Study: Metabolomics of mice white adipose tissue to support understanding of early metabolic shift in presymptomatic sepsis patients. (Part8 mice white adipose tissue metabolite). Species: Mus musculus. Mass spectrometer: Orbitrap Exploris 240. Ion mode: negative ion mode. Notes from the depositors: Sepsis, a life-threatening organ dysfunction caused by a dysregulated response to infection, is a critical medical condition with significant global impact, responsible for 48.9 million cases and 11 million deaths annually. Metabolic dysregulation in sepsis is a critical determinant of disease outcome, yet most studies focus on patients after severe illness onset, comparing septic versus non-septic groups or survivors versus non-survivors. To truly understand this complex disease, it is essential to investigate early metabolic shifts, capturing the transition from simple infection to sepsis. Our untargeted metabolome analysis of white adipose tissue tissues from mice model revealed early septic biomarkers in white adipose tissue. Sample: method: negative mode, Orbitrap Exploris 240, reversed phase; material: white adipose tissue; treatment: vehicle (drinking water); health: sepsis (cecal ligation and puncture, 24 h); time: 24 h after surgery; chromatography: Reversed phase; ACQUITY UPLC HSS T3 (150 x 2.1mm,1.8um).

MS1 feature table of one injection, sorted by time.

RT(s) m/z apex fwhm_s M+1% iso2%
379 366.214 2.3e5 3 - -
379 880.394 2.2e5 3 87 -
379 530.356 2.1e5 3 - -
379 355.028 1.9e5 3 - -
379 370.084 1.9e5 3 - -
379 328.073 1.8e5 3 - -
379 331.081 1.5e5 3 - -
379 230.153 1.5e5 3 - -
379 372.083 1.5e5 3 - -
379 407.193 1.4e5 3 - -
379 397.068 1.4e5 3 - -
379 185.166 1.3e5 3 - -
379 356.018 1.3e5 3 - -
379 475.011 1.3e5 3 - -
379 345.125 1.2e5 3 - -
379 357.025 1.2e5 3 - -
379 613.842 1.0e5 2 79 -
379 321.049 9.4e4 3 - -
379 829.453 9.3e4 3 - -
379 439.235 8.1e4 3 - -
379 365.131 8.0e4 3 - -
379 515.238 8.0e4 4 - -
379 516.233 6.9e4 3 - -
379 362.054 6.3e4 3 - -
379 318.044 6.0e4 3 - -
380 357.251 3.8e5 3 - -
380 316.151 3.7e5 3 - -
380 873.980 2.6e5 3 103 -
380 378.203 2.5e5 3 - -
380 497.244 2.5e5 2 - -
380 576.226 2.2e5 3 - -
380 596.208 1.6e5 3 - -
380 458.299 1.3e5 3 - -
380 265.133 1.0e5 3 - -
380 730.374 8.8e4 3 - -
380 409.186 7.3e4 5 - -
380 220.065 7.3e4 3 - -
380 514.302 7.2e4 5 - -
380 445.231 6.3e4 9 - -
381 364.152 2.1e5 4 - -
381 852.446 1.6e5 3 94 -
381 428.201 1.6e5 3 - -
381 510.234 1.4e5 3 - -
381 359.173 1.1e5 2 - -
381 588.251 1.1e5 4 - -
381 474.257 1.0e5 3 - -
381 419.194 9.2e4 4 - -
381 438.073 8.5e4 3 - -
381 465.200 8.3e4 4 - -
381 381.074 8.2e4 2 - -
381 373.209 7.9e4 3 - -
381 290.115 4.0e5 3 - -
381 741.406 2.1e5 3 - -
381 121.029 2.1e5 5 - -
381 546.272 1.7e5 3 37 -
381 248.096 1.4e5 3 - -
381 571.799 1.2e5 3 - -
381 724.880 1.0e5 3 87 -
381 366.180 9.0e4 3 - -
381 459.210 7.6e4 3 - -
381 380.183 7.0e4 3 - -
381 342.167 5.6e4 3 - -
382 505.192 2.1e5 3 29 -
382 427.175 1.9e5 3 21 26
382 458.226 1.4e5 3 - -
382 456.283 1.3e5 3 - -
382 515.198 1.3e5 4 - -
382 454.195 1.1e5 3 - -
382 519.258 1.1e5 2 49 -
382 457.192 9.6e4 3 - -
382 428.252 9.1e4 4 - -
382 572.342 9.0e4 3 - -
382 431.195 8.3e4 3 - -
382 391.199 7.4e4 3 - -
382 508.192 7.2e4 3 - -
382 782.904 7.1e4 3 - -
382 437.204 6.7e4 4 - -
382 328.188 6.7e4 5 - -
382 788.434 6.1e4 4 - -
382 785.385 5.9e4 5 63 -
383 460.242 2.6e5 3 - -
383 408.063 2.4e5 3 - -
383 317.126 2.2e5 3 - -
383 387.189 1.7e5 3 - -
383 259.130 1.4e5 3 - -
383 398.034 1.3e5 3 - -
383 366.167 1.3e5 3 - -
383 485.223 1.1e5 3 - -
383 394.198 1.1e5 3 - -
383 501.181 1.1e5 3 - -
383 260.104 9.7e4 3 - -
383 356.183 7.9e4 3 - -
383 487.203 6.0e4 7 - -
383 531.297 5.8e4 3 - -
383 346.180 3.3e5 2 16 -
383 863.427 2.9e5 3 50 -
383 727.864 2.1e5 3 67 -
383 415.220 2.0e5 9 22 -
383 331.141 1.8e5 3 - -
383 463.220 1.6e5 2 - -
383 449.205 1.3e5 3 - -
383 451.268 1.2e5 3 - -
383 449.252 1.2e5 3 - -
383 460.173 1.0e5 4 - -
383 402.179 9.9e4 3 - -
383 478.180 7.7e4 5 - -
383 836.878 6.9e4 3 81 -
383 336.157 5.8e4 5 - -
384 344.219 3.7e5 3 19 -
384 739.388 3.1e5 3 70 -
384 431.215 2.4e5 3 - -
384 453.226 1.5e5 3 - -
384 795.922 1.1e5 3 - -
384 382.144 1.0e5 3 - -
384 948.954 9.5e4 3 123 -
385 274.120 2.8e5 3 - -
385 372.214 1.3e5 3 - -
385 619.274 1.3e5 3 - -
385 334.177 1.3e5 5 - -
385 801.426 9.3e4 3 - -
385 512.272 7.9e4 3 - -
385 859.454 6.1e4 3 71 -
385 461.208 5.6e4 3 - -
385 582.261 1.7e5 3 - -
385 507.286 1.7e5 3 23 -
385 330.034 1.6e5 3 - -
385 377.019 1.3e5 3 - -
385 612.307 1.3e5 3 - -
385 375.021 1.2e5 3 - -
385 486.221 1.1e5 3 - -
385 217.120 1.0e5 3 - -
385 303.119 1.0e5 3 - -
385 473.119 9.0e4 3 - -
385 441.113 6.6e4 3 - -
385 112.988 6.0e4 9 - -
385 317.092 5.9e4 3 - -
385 592.339 5.9e4 3 - -
386 300.193 1.7e5 5 - -
386 689.850 1.1e5 3 81 -
386 448.200 7.7e4 3 - -
386 647.328 7.3e4 3 - -
386 611.245 6.2e4 5 - -
387 542.331 3.5e5 3 23 -
387 836.453 2.8e5 3 84 -
387 405.214 2.2e5 3 - -
387 178.051 2.2e5 3 - -
387 555.286 1.3e5 2 - -
387 689.410 1.3e5 3 - -
387 456.181 9.0e4 4 - -
387 491.176 9.0e4 3 - -
387 485.273 7.2e4 3 - -
387 576.266 7.0e4 3 - -
387 410.176 6.0e4 5 - -
387 438.073 4.2e5 3 21 -
387 360.178 3.4e5 3 - -
387 429.272 2.9e5 3 27 -
387 393.076 2.8e5 3 - -
387 572.307 2.4e5 3 - -
387 383.047 2.3e5 3 - -
387 608.367 2.2e5 2 34 -
387 685.426 2.0e5 3 - -
387 361.138 2.0e5 3 - -
387 428.044 1.7e5 3 - -
387 346.198 1.5e5 3 - -
387 390.169 1.0e5 3 - -
387 536.237 9.8e4 3 - -
387 315.133 9.6e4 3 - -
387 765.932 8.8e4 2 - -
387 413.160 8.7e4 3 - -
387 570.363 8.6e4 3 - -
387 947.515 8.2e4 3 - -
387 434.079 8.1e4 3 - -
387 450.213 7.5e4 3 - -
387 336.170 6.9e4 3 - -
387 374.193 6.6e4 3 - -
387 430.041 6.6e4 3 - -
387 342.167 6.2e4 3 - -
387 461.063 6.0e4 3 - -
388 444.197 2.3e5 3 - -
388 419.241 2.2e5 3 - -
388 332.125 2.1e5 3 - -
388 392.183 1.8e5 3 - -
388 268.096 1.5e5 3 - -
388 389.223 1.5e5 2 - -
388 470.262 1.4e5 3 - -
388 428.202 1.3e5 2 33 -
388 377.042 1.2e5 5 - -
388 391.198 1.1e5 4 - -
388 889.416 6.6e4 3 94 -
388 350.185 5.9e4 3 - -
389 213.964 2.0e5 4 - -
389 390.134 1.5e5 3 - -
389 521.302 1.4e5 3 - -
389 618.363 1.3e5 3 - -
389 428.288 1.3e5 3 - -
389 714.369 9.2e4 3 - -
389 751.365 9.2e4 3 - -
389 246.992 8.8e4 2 - -
389 476.168 8.8e4 3 - -
389 451.219 8.2e4 4 - -
389 417.200 6.3e4 2 - -
389 442.232 5.7e4 3 - -
389 388.094 3.5e5 3 - -
389 332.165 3.1e5 3 - -
389 486.257 1.8e5 3 - -
389 378.065 1.4e5 3 - -
389 348.159 1.1e5 3 - -
389 631.239 8.2e4 3 - -
389 375.170 7.7e4 3 - -
390 908.449 2.3e5 3 43 -
390 443.251 1.2e5 5 - -
390 478.245 1.1e5 3 - -
390 488.273 9.9e4 3 - -
390 444.247 8.8e4 3 - -
390 556.259 7.4e4 2 - -
391 375.121 3.8e5 3 - -
391 396.022 2.3e5 3 - -
391 371.266 2.2e5 3 - -
391 633.204 2.0e5 3 - -
391 344.219 1.9e5 3 - -
391 456.295 1.9e5 3 - -
391 507.319 1.6e5 3 - -
391 504.319 1.3e5 3 - -
391 271.166 1.2e5 3 - -
391 444.227 1.1e5 3 - -
391 361.053 1.0e5 3 - -
391 318.149 7.7e4 3 - -
391 421.223 3.0e5 3 22 23
391 399.273 2.8e5 3 - -
391 614.316 2.3e5 3 - -
391 318.110 2.2e5 3 - -
391 307.130 1.7e5 3 - -
391 399.115 1.5e5 3 - -
391 388.005 1.5e5 3 - -
391 448.241 1.3e5 3 - -
391 362.057 1.2e5 3 - -
391 671.373 1.0e5 3 - -
391 623.342 9.5e4 4 - -
391 431.251 9.1e4 3 - -
391 390.002 8.7e4 2 - -
391 389.187 8.4e4 10 - -
391 379.109 6.7e4 3 - -
391 642.350 6.2e4 2 - -
392 626.205 3.5e5 3 - -
392 331.128 3.2e5 3 - -
392 616.177 3.2e5 3 - -
392 353.036 2.2e5 3 - -
392 564.341 2.2e5 2 - -
392 628.336 2.2e5 3 44 -
392 580.199 2.0e5 3 - -
392 404.068 2.0e5 3 - -
392 389.013 1.2e5 3 - -
392 513.305 1.1e5 3 - -
392 390.170 1.1e5 3 - -
392 431.053 1.0e5 3 - -
392 406.068 1.0e5 3 - -
392 348.118 9.7e4 3 - -
392 91.004 8.9e4 170 - -
392 377.183 8.6e4 3 - -
392 508.996 8.5e4 3 - -
392 502.252 7.5e4 3 - -
392 748.389 7.2e4 4 - -
392 203.087 6.5e4 5 - -
392 391.009 6.3e4 3 - -
392 596.312 6.1e4 3 - -
392 257.049 5.9e4 3 - -
392 557.247 5.8e4 3 - -
393 508.241 2.1e5 3 - -
393 421.209 2.0e5 3 - -
393 378.203 1.6e5 4 - -
393 188.093 1.5e5 3 - -
393 440.035 1.4e5 3 - -
393 489.236 1.1e5 3 - -
393 409.105 1.1e5 3 - -
393 469.224 9.8e4 3 - -
393 432.171 9.3e4 3 - -
393 715.883 8.5e4 3 - -
393 478.181 8.3e4 5 - -
393 599.273 7.7e4 3 - -
393 598.235 7.6e4 3 - -
393 551.321 6.8e4 3 - -
393 430.006 6.1e4 3 - -
393 788.381 5.8e4 5 108 -
393 406.198 4.1e5 3 - -
393 403.199 1.9e5 4 24 -
393 663.377 1.5e5 3 62 -
393 463.223 1.4e5 3 - -
393 472.242 1.3e5 3 - -
393 700.358 1.2e5 3 - -
393 785.898 1.1e5 3 104 -
393 583.347 1.1e5 3 - -
393 437.252 8.9e4 3 - -
393 672.340 7.4e4 3 57 -
394 574.193 1.8e5 3 - -
394 401.241 1.6e5 3 - -
394 457.192 1.5e5 3 - -
394 538.216 1.3e5 3 - -
394 664.295 1.2e5 3 - -
394 594.352 9.5e4 3 - -
394 756.427 9.3e4 3 - -
394 515.234 8.3e4 3 - -
394 437.218 7.1e4 3 - -
395 416.144 2.3e5 3 - -
395 618.319 2.2e5 3 67 -
395 403.220 2.0e5 3 - -
395 829.443 1.8e5 3 - -
395 366.180 1.7e5 3 - -
395 447.074 1.4e5 3 - -
395 606.239 1.1e5 3 - -
395 402.076 1.1e5 3 - -
395 392.183 1.0e5 5 - -
395 476.168 9.7e4 3 - -
395 775.855 9.7e4 3 - -
395 295.129 9.5e4 3 - -
395 630.293 8.7e4 3 - -
395 370.139 8.3e4 3 - -
395 398.152 8.3e4 3 - -
395 368.178 5.6e4 3 - -
395 546.330 3.7e5 3 37 -
395 574.382 3.2e5 3 - -
395 431.215 3.1e5 3 - -
395 430.181 2.7e5 3 - -
395 441.129 1.5e5 3 - -
395 472.058 1.4e5 3 - -
395 362.175 9.4e4 7 - -
395 427.060 8.6e4 3 - -
395 444.246 8.2e4 4 - -
395 375.171 8.2e4 5 - -
395 422.193 7.3e4 4 - -
395 352.164 5.7e4 3 - -
395 619.348 5.6e4 3 - -
395 661.415 5.6e4 3 - -
396 378.065 3.6e5 3 20 31
396 357.164 2.9e5 3 - -
396 586.268 2.6e5 3 - -
396 343.096 2.5e5 3 - -
396 560.367 1.9e5 3 - -
396 311.159 1.5e5 3 - -
396 384.099 1.2e5 3 - -
396 615.410 1.0e5 4 31 -
396 279.148 9.6e4 3 - -
396 411.084 8.3e4 3 - -
396 656.363 8.2e4 3 - -
396 342.088 7.7e4 3 - -
396 369.044 6.9e4 3 - -
396 631.404 6.5e4 3 - -
396 453.213 6.0e4 3 - -
397 578.357 3.5e5 3 28 -
397 763.891 3.3e5 3 82 -
397 414.186 3.3e5 3 - -
397 334.178 2.3e5 5 15 -
397 530.356 2.2e5 3 - -
397 333.068 1.6e5 3 - -
397 588.399 1.3e5 3 - -
397 601.393 1.3e5 3 - -
397 204.070 1.1e5 3 - -
397 392.219 1.0e5 3 - -
397 336.170 9.7e4 3 - -
397 448.170 9.2e4 4 - -
397 386.099 6.8e4 3 - -
397 363.189 5.9e4 3 - -
397 458.211 5.7e4 9 - -
397 368.036 5.7e4 3 - -
397 391.199 4.1e5 4 19 -
397 530.188 2.4e5 3 - -
397 378.204 2.2e5 2 - -
397 366.146 2.0e5 3 - -
397 380.183 1.9e5 5 - -
397 370.154 1.6e5 3 21 -
397 616.312 1.6e5 3 - -
397 360.196 1.5e5 5 - -
397 479.190 1.4e5 3 - -
397 517.768 1.4e5 3 - -
397 452.171 9.7e4 3 - -
397 580.230 9.3e4 3 - -
397 400.170 9.1e4 3 - -
397 476.252 8.9e4 3 39 -
397 428.252 8.6e4 3 - -
397 350.136 8.5e4 3 - -
397 714.881 8.4e4 3 - -
397 607.248 8.2e4 3 - -
397 416.194 7.6e4 3 - -
397 485.259 6.2e4 2 - -
397 812.974 6.0e4 3 - -
397 480.140 5.6e4 5 - -
398 399.273 3.0e5 3 - -
398 387.225 2.4e5 6 - -
398 518.267 1.6e5 3 - -
398 417.236 1.6e5 5 - -
398 346.181 1.5e5 3 - -
398 501.218 1.5e5 5 - -
398 350.172 1.4e5 3 - -
398 500.273 1.3e5 4 53 -
398 380.230 9.2e4 5 - -
398 519.208 7.8e4 5 - -
398 414.236 7.7e4 11 - -
398 423.202 6.8e4 5 - -
399 513.341 4.1e5 3 29 -
399 705.408 3.0e5 3 33 -
399 715.436 2.0e5 3 36 -
